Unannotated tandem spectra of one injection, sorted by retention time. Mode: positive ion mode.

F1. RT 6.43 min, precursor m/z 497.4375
{"data": [[480.427, 100], [479.371, 97], [102.096, 72], [184.049, 54], [417.142, 28], [185.068, 24], [186.032, 21], [355.224, 9], [441.315, 8], [353.282, 7], [439.359, 7], [373.302, 6], [195.065, 6], [453.335, 6], [374.163, 5], [436.434, 5], [416.319, 5], [255.221, 5], [187.034, 4], [407.282, 4], [256.803, 4], [94.895, 4], [399.324, 3], [104.102, 3], [435.340, 3], [414.881, 3], [387.209, 3], [196.149, 3]]}

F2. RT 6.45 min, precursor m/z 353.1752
{"data": [[142.993, 100], [335.247, 24], [336.281, 19], [279.309, 16], [292.292, 8], [309.381, 4], [171.071, 4], [325.383, 4], [293.276, 3], [317.707, 3], [248.062, 3], [218.141, 2]]}

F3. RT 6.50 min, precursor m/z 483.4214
{"data": [[102.128, 100], [184.075, 80], [185.078, 22], [247.740, 7], [465.259, 7], [230.064, 7], [145.959, 7], [175.098, 7], [94.858, 7], [252.089, 6], [215.938, 6]]}

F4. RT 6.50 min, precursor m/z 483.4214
{"data": [[465.468, 100], [184.112, 91], [185.005, 31], [102.133, 30], [466.450, 19], [433.390, 10], [379.268, 9], [302.220, 7], [291.170, 7], [227.184, 6], [317.235, 6], [436.369, 5], [417.292, 5], [241.204, 5], [313.285, 4], [107.009, 4], [425.409, 4], [297.182, 4], [305.043, 4], [424.328, 4], [194.026, 4], [256.289, 4], [451.341, 3], [259.235, 3], [401.259, 3], [419.054, 3], [448.292, 3], [240.153, 3]]}

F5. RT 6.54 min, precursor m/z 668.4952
{"data": [[302.310, 100], [610.500, 37], [651.029, 29], [650.366, 28], [638.889, 23], [551.527, 19], [457.326, 17], [651.702, 16], [640.262, 15], [541.240, 15], [458.497, 13], [455.273, 13], [353.073, 13], [361.766, 12], [503.500, 12], [649.660, 11], [647.606, 11], [398.699, 11], [592.664, 11], [303.183, 11], [655.976, 11], [295.969, 11], [540.194, 9], [566.295, 9], [516.414, 9], [479.524, 8], [483.233, 8], [472.168, 8]]}

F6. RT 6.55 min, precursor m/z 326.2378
{"data": [[241.950, 100], [143.982, 100], [233.039, 97], [188.191, 94], [224.988, 93], [299.967, 89], [224.197, 89], [114.091, 88], [144.104, 85]]}

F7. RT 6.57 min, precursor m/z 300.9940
{"data": [[300.994, 100], [223.113, 16], [240.234, 7], [165.979, 3], [145.066, 1]]}

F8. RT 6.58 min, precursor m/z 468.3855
{"data": [[102.075, 100], [450.255, 32], [451.301, 27], [423.350, 23], [410.397, 12], [183.976, 8], [283.064, 5], [256.885, 4], [240.944, 4], [362.216, 4], [363.069, 4], [408.293, 4], [292.945, 3], [458.761, 3], [409.112, 2], [401.831, 2], [327.131, 2], [159.955, 2], [397.291, 2], [331.202, 2]]}

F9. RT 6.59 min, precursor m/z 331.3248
{"data": [[270.272, 100], [269.268, 23], [268.264, 12], [156.966, 2]]}

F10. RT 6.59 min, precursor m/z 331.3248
{"data": [[269.276, 100], [270.246, 48], [268.288, 18]]}

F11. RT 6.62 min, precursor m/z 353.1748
{"data": [[291.256, 100], [292.290, 71], [142.898, 69], [335.291, 39], [279.177, 35], [233.204, 16], [261.265, 15], [169.221, 14], [336.218, 14], [243.266, 12], [317.357, 10], [293.202, 10], [281.273, 9], [221.233, 6], [149.122, 6], [153.019, 5], [311.300, 5], [151.178, 4], [177.197, 4], [179.880, 4], [163.165, 4], [265.178, 3], [137.148, 3], [241.075, 3], [309.313, 3], [109.100, 3], [306.368, 3], [81.011, 3]]}

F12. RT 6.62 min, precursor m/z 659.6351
{"data": [[642.372, 100], [641.202, 93], [331.402, 85], [329.284, 82], [577.167, 77], [330.248, 66], [579.400, 54], [611.120, 46], [615.375, 44], [598.995, 42], [566.424, 39], [516.295, 36], [643.797, 35], [601.365, 34], [578.110, 34], [460.335, 34], [351.278, 33], [543.354, 30], [243.178, 28], [430.116, 25], [293.158, 24], [490.186, 22], [434.982, 21], [459.157, 21], [286.104, 21], [534.182, 20], [602.383, 20], [425.117, 19]]}

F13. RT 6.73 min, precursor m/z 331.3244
{"data": [[270.272, 100], [269.268, 29], [268.265, 13]]}

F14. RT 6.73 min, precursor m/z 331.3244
{"data": [[269.260, 100], [270.244, 38], [268.258, 18]]}

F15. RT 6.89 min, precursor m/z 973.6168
{"data": [[914.574, 100], [915.514, 80], [599.349, 75], [891.329, 61], [929.185, 47], [912.953, 46], [686.574, 37], [895.456, 34], [924.064, 34], [927.858, 33], [955.518, 33], [457.261, 33], [888.375, 32], [789.269, 31], [586.260, 31], [558.184, 30], [945.893, 29], [598.404, 29], [951.555, 27], [927.258, 26], [685.539, 25], [458.294, 24], [905.534, 24], [667.648, 22], [897.480, 21], [825.562, 21], [771.407, 21], [438.187, 21]]}

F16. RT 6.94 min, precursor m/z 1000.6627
{"data": [[913.497, 100], [981.758, 69], [939.513, 55], [884.452, 54], [895.688, 53], [685.371, 45], [943.491, 42], [457.450, 39], [841.022, 37], [957.689, 32], [686.316, 30], [329.029, 28], [964.501, 27], [919.312, 27], [627.216, 26], [785.603, 26], [918.183, 25], [283.010, 25], [915.686, 25], [952.661, 25], [775.437, 24], [977.544, 24], [914.287, 23], [625.217, 23], [749.752, 22], [875.256, 22], [834.599, 20], [937.502, 20]]}

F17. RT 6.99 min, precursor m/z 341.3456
{"data": [[84.061, 100], [85.063, 42], [114.061, 21], [267.315, 17], [322.312, 15], [323.327, 8], [86.020, 5], [271.275, 4], [266.308, 3], [241.235, 3], [116.144, 3]]}

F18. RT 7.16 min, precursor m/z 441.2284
{"data": [[315.147, 100], [432.212, 24], [423.385, 13], [133.048, 8], [165.048, 6], [424.320, 5], [291.275, 5], [335.264, 4], [383.339, 3], [432.849, 3], [209.115, 3], [422.493, 3], [381.352, 3], [247.296, 2], [380.037, 2], [177.194, 2]]}

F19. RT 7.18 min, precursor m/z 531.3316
{"data": [[473.237, 100], [485.500, 34], [513.562, 33], [486.388, 24], [471.407, 20], [390.177, 17], [512.669, 13], [514.504, 9], [359.280, 9], [503.007, 8], [495.362, 7], [291.293, 7], [470.248, 6], [404.401, 5], [427.345, 5], [453.389, 5], [501.549, 5], [352.991, 4], [292.715, 4], [467.515, 4], [413.255, 3], [360.311, 3], [405.412, 3], [443.336, 3], [459.446, 3], [318.796, 3], [264.331, 3], [399.493, 3]]}

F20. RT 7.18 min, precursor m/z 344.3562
{"data": [[326.354, 100], [327.226, 86], [316.327, 16], [284.255, 14], [283.326, 13], [144.840, 12], [286.310, 12], [104.998, 11], [262.248, 10], [282.327, 10], [288.171, 9], [228.187, 8], [201.178, 8], [158.029, 6], [314.349, 6], [220.269, 5], [234.010, 5], [256.302, 5], [162.015, 5], [308.293, 5], [232.225, 5], [270.250, 5], [235.089, 4], [133.083, 3], [126.151, 3], [266.193, 3], [331.376, 3], [214.070, 3]]}

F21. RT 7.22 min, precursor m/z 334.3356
{"data": [[334.340, 100], [134.061, 85], [166.987, 62], [121.067, 45], [222.259, 44], [101.117, 37], [143.086, 37], [144.938, 37], [167.989, 36], [185.949, 36]]}

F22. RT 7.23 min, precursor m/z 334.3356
{"data": [[317.386, 100], [133.983, 30], [143.070, 27], [316.327, 26], [133.114, 15], [292.310, 10], [264.314, 10], [225.087, 8], [192.166, 8], [277.243, 8], [327.175, 7], [163.208, 7], [236.200, 7], [205.107, 6], [302.373, 5], [159.175, 5], [306.169, 5], [112.975, 4], [101.094, 4], [303.784, 4], [251.113, 4], [166.957, 4], [299.094, 4], [168.172, 4], [235.233, 4], [238.233, 4], [239.257, 3], [220.786, 3]]}

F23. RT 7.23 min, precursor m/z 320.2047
{"data": [[197.095, 100], [105.069, 55], [303.047, 49], [121.012, 27], [225.199, 4]]}

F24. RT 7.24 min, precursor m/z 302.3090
{"data": [[224.185, 100], [287.140, 72], [240.305, 44], [243.092, 20], [260.192, 15], [256.137, 14], [173.176, 11], [229.236, 11], [242.010, 10], [258.102, 9], [269.278, 9], [199.243, 8], [266.298, 7], [167.826, 5], [123.093, 5], [96.951, 4], [134.157, 4], [102.097, 4], [106.091, 4], [172.143, 2]]}

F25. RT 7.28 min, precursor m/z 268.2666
{"data": [[211.229, 100], [141.965, 58], [212.230, 41], [111.139, 36], [209.203, 28], [249.241, 27], [131.113, 24], [144.869, 20], [105.085, 19], [73.045, 19], [99.022, 14], [165.195, 14], [184.187, 12], [225.060, 12], [124.096, 10], [139.103, 9], [166.202, 8], [183.199, 6], [240.075, 4], [143.061, 4], [170.093, 4]]}

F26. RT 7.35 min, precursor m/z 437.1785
{"data": [[419.342, 100], [418.216, 95], [420.272, 77], [355.275, 44], [354.014, 23], [334.247, 22], [428.059, 16], [401.470, 15], [341.230, 13], [359.086, 13], [333.287, 13], [406.190, 13], [255.109, 12], [409.263, 10], [377.197, 10], [393.344, 10], [394.331, 10], [193.178, 9], [227.234, 9], [379.163, 9], [275.159, 9], [396.183, 9], [187.014, 8], [301.852, 8], [203.055, 8], [406.793, 8], [351.013, 8], [293.199, 8]]}

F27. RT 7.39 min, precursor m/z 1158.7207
{"data": [[1141.677, 100], [1140.859, 27], [1123.553, 21], [913.449, 12], [685.441, 11], [1041.558, 7], [667.385, 6], [895.472, 6], [457.232, 5], [813.351, 5], [439.259, 4], [1105.515, 4], [1013.714, 3], [557.288, 3], [585.318, 3], [785.596, 2], [1023.420, 2]]}

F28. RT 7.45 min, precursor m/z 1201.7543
{"data": [[1119.490, 100], [1147.288, 85], [1142.813, 71], [1141.794, 60], [1171.307, 60], [923.005, 51], [994.152, 47], [751.253, 46], [1141.064, 38], [805.536, 38], [1156.896, 36], [913.844, 35], [439.328, 30], [555.221, 30], [819.434, 28], [1072.622, 28], [882.293, 26], [623.098, 25], [1138.507, 24], [1068.642, 24], [1040.562, 24], [1082.034, 23], [979.686, 23], [973.254, 22], [557.328, 21], [1174.885, 21], [541.250, 18], [895.707, 17]]}

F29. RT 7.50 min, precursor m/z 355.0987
{"data": [[156.139, 100], [100.076, 11]]}

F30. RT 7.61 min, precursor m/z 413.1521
{"data": [[355.023, 100], [395.376, 33], [353.382, 19], [270.227, 15], [269.244, 12], [351.391, 10], [381.397, 10], [312.998, 9], [229.218, 9], [356.411, 8], [264.197, 8], [377.413, 8], [361.252, 7], [339.954, 7], [184.124, 7], [268.086, 6], [331.071, 6], [295.182, 6], [205.077, 6], [197.115, 5], [246.292, 5], [334.094, 5], [308.281, 5], [363.448, 4], [367.380, 4], [164.194, 4], [371.429, 4], [323.254, 4]]}

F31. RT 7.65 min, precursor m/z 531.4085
{"data": [[184.074, 100], [185.078, 35], [186.079, 27], [104.108, 3], [531.413, 3], [513.398, 2]]}

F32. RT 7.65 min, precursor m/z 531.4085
{"data": [[184.079, 100], [512.457, 60], [513.445, 53], [185.050, 34], [186.055, 16], [511.568, 3], [472.354, 3]]}

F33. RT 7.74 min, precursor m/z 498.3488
{"data": [[480.343, 100], [184.010, 27], [479.350, 18], [185.037, 12], [104.069, 8], [186.017, 7], [478.328, 4], [105.091, 3]]}

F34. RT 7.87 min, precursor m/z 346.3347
{"data": [[272.319, 100], [254.309, 42], [135.057, 26], [156.096, 25], [157.130, 25], [121.073, 22], [286.360, 20], [328.344, 18], [149.173, 17], [172.183, 16], [271.320, 14], [122.085, 9], [173.102, 8], [158.177, 7], [109.125, 7], [112.152, 7], [136.167, 6], [153.108, 6], [98.112, 5], [99.109, 5], [93.050, 4], [108.148, 4], [125.078, 4], [197.225, 4], [115.115, 4], [180.210, 4], [137.127, 3], [110.146, 3]]}

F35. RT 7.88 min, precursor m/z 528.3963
{"data": [[184.074, 100], [104.108, 41], [511.391, 20], [452.323, 4], [258.113, 4], [100.007, 3], [144.065, 2], [441.056, 2], [319.928, 2]]}

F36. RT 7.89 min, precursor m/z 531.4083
{"data": [[184.074, 100], [104.108, 44], [185.078, 33], [186.079, 12], [105.111, 12], [531.408, 10], [512.395, 6], [513.397, 4], [167.981, 3], [470.267, 3], [185.991, 2], [488.278, 2]]}

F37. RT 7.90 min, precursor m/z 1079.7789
{"data": [[492.311, 100], [104.108, 67], [551.385, 46], [146.983, 3], [491.305, 2]]}

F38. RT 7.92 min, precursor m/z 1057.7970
{"data": [[529.403, 100], [184.075, 82], [104.108, 59], [511.392, 15], [530.406, 4], [258.112, 3]]}

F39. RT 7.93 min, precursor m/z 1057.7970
{"data": [[529.710, 100], [632.552, 18], [511.469, 13], [543.475, 5], [528.699, 5]]}

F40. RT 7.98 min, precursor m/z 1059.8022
{"data": [[184.074, 100], [104.108, 84], [530.406, 67], [529.402, 47], [531.408, 46], [185.078, 17], [105.111, 14], [511.391, 10], [512.396, 9], [492.310, 6], [513.396, 6], [186.079, 6], [551.384, 3], [125.001, 3], [258.112, 2]]}

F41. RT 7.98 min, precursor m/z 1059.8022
{"data": [[530.418, 100], [531.422, 71], [529.421, 65], [634.515, 25], [633.492, 19], [512.401, 18], [511.371, 10], [551.422, 10], [513.421, 10], [632.591, 9], [544.496, 6], [545.502, 4], [492.413, 3], [543.448, 3], [1000.819, 3]]}

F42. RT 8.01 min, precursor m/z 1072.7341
{"data": [[104.108, 100], [485.266, 89], [492.310, 86], [544.339, 44], [551.384, 43], [146.982, 9], [265.017, 5], [118.856, 4], [819.618, 4], [568.253, 4], [939.504, 4], [761.025, 4], [566.023, 4], [536.363, 4], [747.695, 4], [266.333, 4], [437.414, 4], [280.754, 4], [540.442, 4], [117.068, 4], [168.041, 4]]}

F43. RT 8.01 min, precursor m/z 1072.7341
{"data": [[551.426, 100], [544.324, 94], [492.376, 20], [485.357, 18], [550.590, 14], [625.613, 7], [536.403, 4], [632.579, 4], [545.292, 4], [881.326, 3], [1054.708, 3], [1035.603, 2], [969.164, 2]]}

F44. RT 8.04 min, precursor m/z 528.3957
{"data": [[510.351, 100], [184.019, 34], [511.340, 21], [509.477, 5]]}

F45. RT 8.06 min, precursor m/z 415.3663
{"data": [[398.445, 100], [397.393, 58], [119.100, 47], [354.386, 20], [396.466, 13], [277.223, 12], [133.087, 9], [383.438, 9], [113.118, 7], [366.236, 7], [316.319, 6], [301.125, 6], [151.092, 6], [177.145, 5], [348.402, 5], [324.313, 5], [373.416, 5], [299.366, 4], [369.429, 4], [230.182, 4], [273.318, 4], [89.055, 4], [305.242, 3], [309.159, 3], [315.305, 3], [251.249, 3], [329.325, 3], [379.461, 3]]}

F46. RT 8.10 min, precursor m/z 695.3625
{"data": [[635.407, 100], [637.395, 97], [677.574, 82], [613.431, 82], [551.567, 66], [531.463, 55], [671.573, 48], [636.366, 38], [506.350, 32], [184.065, 32], [424.194, 30], [678.626, 28], [621.198, 27], [639.422, 22], [634.518, 22], [615.497, 21], [651.475, 20], [575.375, 20], [602.268, 20], [241.275, 20], [380.796, 20], [311.210, 19], [426.229, 19], [563.161, 19], [280.112, 17], [570.291, 17], [571.521, 17], [300.330, 17]]}

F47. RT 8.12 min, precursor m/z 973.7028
{"data": [[487.326, 100], [469.328, 20], [346.329, 12], [912.654, 7], [486.338, 7], [488.345, 2], [955.566, 2]]}

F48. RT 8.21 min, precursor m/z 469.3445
{"data": [[469.343, 100], [105.071, 91], [155.011, 67], [365.089, 51], [315.342, 48], [272.297, 32], [106.074, 28], [364.086, 21], [413.057, 19], [239.049, 16], [362.939, 9], [265.770, 9], [145.172, 8], [295.799, 8], [242.809, 8], [100.023, 8], [207.141, 8], [280.928, 8], [227.049, 8], [128.114, 7], [99.096, 7]]}

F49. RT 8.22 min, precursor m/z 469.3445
{"data": [[426.265, 100], [451.302, 15], [315.296, 12], [452.452, 11], [413.006, 7], [272.274, 7], [271.292, 4], [425.459, 4], [365.081, 3], [154.924, 3], [362.790, 2], [366.122, 2], [424.737, 2]]}

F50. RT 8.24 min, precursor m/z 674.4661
{"data": [[545.151, 100], [601.168, 83], [657.402, 34], [656.611, 33], [639.375, 29], [600.120, 18], [583.319, 17], [615.305, 10], [543.404, 9], [589.281, 9], [527.327, 9], [489.159, 8], [531.322, 8], [633.337, 5], [613.294, 5], [524.300, 4], [592.180, 4], [655.363, 4], [659.778, 3], [616.404, 3], [562.544, 3], [642.464, 3], [621.135, 3], [579.192, 3], [581.297, 3], [628.254, 3], [598.390, 3], [400.061, 3]]}

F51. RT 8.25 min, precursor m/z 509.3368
{"data": [[466.295, 100], [448.284, 13], [509.339, 10], [346.335, 7], [120.967, 3], [184.075, 3], [145.999, 2], [195.004, 2]]}

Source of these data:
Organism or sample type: Homo sapiens
MS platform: LTQ Orbitrap Velos
This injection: strain: HEK293T; treatment: viral protein NSP1 plasmid; material: cells; time: 48 h
Title: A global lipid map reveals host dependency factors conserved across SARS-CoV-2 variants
